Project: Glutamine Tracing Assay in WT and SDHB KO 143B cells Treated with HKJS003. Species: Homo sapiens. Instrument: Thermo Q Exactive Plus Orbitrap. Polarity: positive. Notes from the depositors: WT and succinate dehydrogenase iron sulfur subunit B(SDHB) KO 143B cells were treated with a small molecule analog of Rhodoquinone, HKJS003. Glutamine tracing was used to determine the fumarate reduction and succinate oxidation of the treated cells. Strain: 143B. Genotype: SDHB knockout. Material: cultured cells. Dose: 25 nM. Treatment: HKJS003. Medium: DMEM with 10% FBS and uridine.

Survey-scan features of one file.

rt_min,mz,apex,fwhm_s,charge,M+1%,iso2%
7.10,144.928,3.0e5,12,-,-,-
7.10,139.018,1.6e5,25,-,-,-
7.10,158.986,9.4e4,85,-,-,-
7.10,324.217,4.9e4,26,-,-,-
7.10,393.298,4.1e4,12,-,-,-
7.10,186.113,3.5e4,9,-,-,-
7.10,72.045,3.1e4,10,-,-,-
7.12,405.200,5.2e4,19,-,-,-
7.12,234.918,5.2e4,9,-,-,-
7.12,151.035,5.0e4,28,-,-,-
7.12,178.036,4.3e4,43,-,-,-
7.12,350.102,3.3e4,7,-,-,-
7.15,416.373,1.3e5,66,1,27,-
7.15,146.093,8.7e4,13,-,-,-
7.15,158.165,7.0e4,45,-,-,-
7.15,399.250,6.7e4,33,-,-,-
7.15,168.946,5.9e4,10,-,-,-
7.15,371.113,5.6e4,15,-,-,-
7.15,220.118,4.3e4,16,-,-,-
7.15,366.116,4.2e4,7,-,-,-
7.15,117.139,3.8e4,13,-,-,-
7.15,74.079,3.8e4,13,-,-,-
7.15,538.390,3.5e4,20,-,-,-
7.15,177.001,3.3e4,9,-,-,-
7.15,149.082,3.1e4,16,-,-,-
7.15,383.217,2.6e4,12,-,-,-
7.17,181.009,1.1e5,14,-,-,-
7.17,344.134,6.7e4,16,-,-,-
7.17,164.930,6.3e4,52,-,-,-
7.17,277.200,5.8e4,61,-,-,-
7.17,166.065,5.4e4,75,-,-,-
7.17,168.978,4.7e4,41,-,-,-
7.17,277.117,4.4e4,20,-,-,-
7.17,130.164,4.4e4,6,-,-,-
7.17,159.100,3.6e4,49,-,-,-
7.17,152.082,3.0e4,25,-,-,-
7.17,202.108,2.9e4,13,-,-,-
7.17,74.104,2.6e4,10,-,-,-
7.17,167.016,2.4e4,9,-,-,-
7.17,361.198,2.4e4,9,-,-,-
7.19,178.109,1.8e5,13,-,-,-
7.19,163.110,1.2e5,13,-,-,-
7.19,174.089,8.9e4,16,-,-,-
7.19,256.119,8.1e4,12,-,-,-
7.19,165.051,7.5e4,10,-,-,-
7.19,243.109,5.6e4,22,-,-,-
7.19,141.102,5.4e4,56,-,-,-
7.19,536.374,5.2e4,20,-,-,-
7.19,275.191,5.0e4,19,-,-,-
7.19,153.091,3.7e4,46,-,-,-
7.19,429.279,3.4e4,12,-,-,-
7.19,101.060,3.3e4,26,-,-,-
7.19,176.102,3.1e4,7,-,-,-
7.19,70.049,3.1e4,23,-,-,-
7.19,244.191,2.9e4,17,-,-,-
7.19,185.184,2.8e4,33,-,-,-
7.19,610.184,2.8e4,10,-,-,-
7.22,179.106,1.7e5,12,-,-,-
7.22,251.140,1.5e5,16,-,-,-
7.22,213.123,1.1e5,17,-,-,-
7.22,255.135,9.5e4,23,-,-,-
7.22,560.471,6.0e4,29,-,-,-
7.22,147.078,4.7e4,42,-,-,-
7.22,264.085,4.4e4,6,-,-,-
7.22,103.039,3.8e4,7,-,-,-
7.22,74.090,3.6e4,19,-,-,-
7.22,123.092,3.1e4,7,-,-,-
7.22,165.102,2.8e4,13,-,-,-
7.24,162.106,1.8e5,10,-,-,-
7.24,256.157,6.1e4,12,-,-,-
7.24,87.045,4.8e4,14,-,-,-
7.24,685.204,3.7e4,17,-,-,-
7.24,132.105,2.9e4,10,-,-,-
7.27,197.090,4.0e5,13,-,-,-
7.27,242.103,8.8e4,10,-,-,-
7.27,428.276,8.6e4,29,-,-,-
7.27,225.991,8.2e4,10,-,-,-
7.27,219.072,7.2e4,9,-,-,-
7.27,213.064,6.3e4,10,-,-,-
7.27,267.976,5.8e4,9,-,-,-
7.27,289.274,3.1e4,32,-,-,-
7.29,274.187,3.9e5,16,-,-,-
7.29,80.948,3.2e5,38,-,-,-
7.29,198.089,2.9e5,12,-,-,-
7.29,385.129,1.6e5,12,-,-,-
7.29,112.076,1.1e5,26,-,-,-
7.29,204.009,9.9e4,12,-,-,-
7.29,105.045,8.3e4,26,-,-,-
7.29,292.036,7.6e4,17,-,-,-
7.29,96.922,7.3e4,35,-,-,-
7.29,158.173,5.5e4,39,-,-,-
7.29,244.129,5.2e4,14,-,-,-
7.29,117.068,4.7e4,36,-,-,-
7.29,167.052,3.8e4,9,-,-,-
7.29,218.140,3.8e4,12,-,-,-
7.29,121.040,2.6e4,25,-,-,-
7.32,102.128,3.2e5,77,-,-,-
7.32,284.197,1.3e5,20,-,-,-
7.32,82.945,1.0e5,38,-,-,-
7.32,147.022,9.1e4,16,-,-,-
7.32,129.066,8.0e4,17,-,-,-
7.32,75.027,6.4e4,13,-,-,-
7.32,138.091,6.2e4,124,-,-,-
7.32,121.975,6.1e4,14,-,-,-
7.32,103.087,4.8e4,45,-,-,-
7.32,154.123,4.5e4,42,-,-,-
7.32,294.033,4.2e4,12,-,-,-
7.32,137.071,3.9e4,19,-,-,-
7.32,138.907,3.6e4,14,-,-,-
7.32,268.119,2.9e4,6,-,-,-
7.34,224.113,8.2e4,12,-,-,-
7.34,279.119,6.8e4,9,-,-,-
7.34,226.128,6.8e4,7,-,-,-
7.34,414.178,5.9e4,9,-,-,-
7.34,145.050,4.2e4,12,-,-,-
7.34,223.169,3.1e4,29,-,-,-
7.36,286.130,2.8e5,12,-,-,-
7.36,74.024,1.0e5,14,-,-,-
7.36,257.154,8.2e4,16,-,-,-
7.36,212.084,7.3e4,16,-,-,-
7.36,180.087,7.3e4,16,-,-,-
7.36,253.143,6.9e4,10,-,-,-
7.36,247.129,6.5e4,16,-,-,-
7.36,208.120,4.7e4,13,-,-,-
7.36,377.229,3.6e4,29,-,-,-
7.36,215.983,3.2e4,14,-,-,-
7.36,113.060,2.7e4,16,-,-,-
7.36,184.030,2.6e4,16,-,-,-
7.36,150.055,2.1e4,10,-,-,-
7.39,291.022,3.7e5,10,-,-,-
7.39,148.097,2.6e5,14,-,-,-
7.39,344.091,2.0e5,10,-,-,-
7.39,277.090,1.7e5,12,-,-,-
7.39,306.996,7.3e4,10,-,-,-
7.39,118.082,5.7e4,16,-,-,-
7.39,94.046,4.7e4,45,-,-,-
7.39,168.069,4.5e4,25,-,-,-
7.39,294.066,4.4e4,16,-,-,-
7.39,380.112,4.1e4,9,-,-,-
7.39,474.293,3.6e4,9,-,-,-
7.41,292.116,3.1e5,9,-,-,-
7.41,203.103,2.0e5,13,-,-,-
7.41,140.011,1.6e5,12,-,-,-
7.41,143.045,1.2e5,9,-,-,-
7.41,348.980,8.1e4,9,-,-,-
7.41,285.014,7.6e4,9,-,-,-
7.41,97.040,6.1e4,10,-,-,-
7.41,209.117,5.9e4,13,-,-,-
7.41,325.035,5.3e4,10,-,-,-
7.41,209.104,4.7e4,25,-,-,-
7.41,365.207,4.3e4,20,-,-,-
7.41,760.221,3.5e4,14,-,-,-
7.41,402.144,3.0e4,13,-,-,-
7.41,124.898,2.6e4,13,-,-,-
7.44,98.985,2.8e5,9,-,-,-
7.44,300.165,2.3e5,12,-,-,-
7.44,173.021,1.9e5,10,-,-,-
7.44,222.116,8.5e4,48,-,-,-
7.44,212.104,6.9e4,29,-,-,-
7.44,141.007,4.1e4,25,-,-,-
7.44,163.060,2.7e4,9,-,-,-
7.44,188.129,2.6e4,12,-,-,-
7.44,180.138,2.4e4,20,-,-,-
7.46,254.069,1.7e5,9,-,-,-
7.46,246.181,1.1e5,13,-,-,-
7.46,93.055,5.1e4,12,-,-,-
7.46,130.164,4.5e4,26,-,-,-
7.46,330.130,3.7e4,9,-,-,-
7.46,183.169,3.7e4,17,-,-,-
7.48,204.087,2.1e5,20,-,-,-
7.48,429.208,1.2e5,14,-,-,-
7.48,255.107,9.8e4,13,-,-,-
7.48,186.076,8.1e4,19,-,-,-
7.48,182.033,7.6e4,32,-,-,-
7.48,272.134,6.3e4,14,-,-,-
7.48,216.087,4.8e4,14,-,-,-
7.48,289.049,3.3e4,20,-,-,-
7.48,133.080,2.8e4,12,-,-,-
7.51,100.076,1.8e5,140,-,-,-
7.51,222.097,1.2e5,17,-,-,-
7.51,212.085,8.7e4,17,-,-,-
7.51,156.984,4.1e4,20,-,-,-
7.51,234.108,3.6e4,14,-,-,-
7.51,332.118,3.5e4,14,-,-,-
7.51,309.042,2.6e4,10,-,-,-
7.51,368.425,2.5e4,6,-,-,-
7.53,384.150,2.1e5,14,-,-,-
7.53,138.055,1.5e5,16,-,-,-
7.53,366.140,9.2e4,17,-,-,-
7.53,91.095,3.7e4,25,-,-,-
7.53,168.066,3.4e4,22,-,-,-
7.53,212.118,3.0e4,7,-,-,-
7.53,206.154,2.8e4,13,-,-,-
7.56,264.108,1.2e5,14,-,-,-
7.56,74.099,1.1e5,35,-,-,-
7.56,91.055,1.0e5,20,-,-,-
7.56,304.087,9.7e4,12,-,-,-
7.56,314.105,9.6e4,22,-,-,-
7.56,287.060,7.3e4,13,-,-,-
7.56,198.011,4.9e4,25,-,-,-
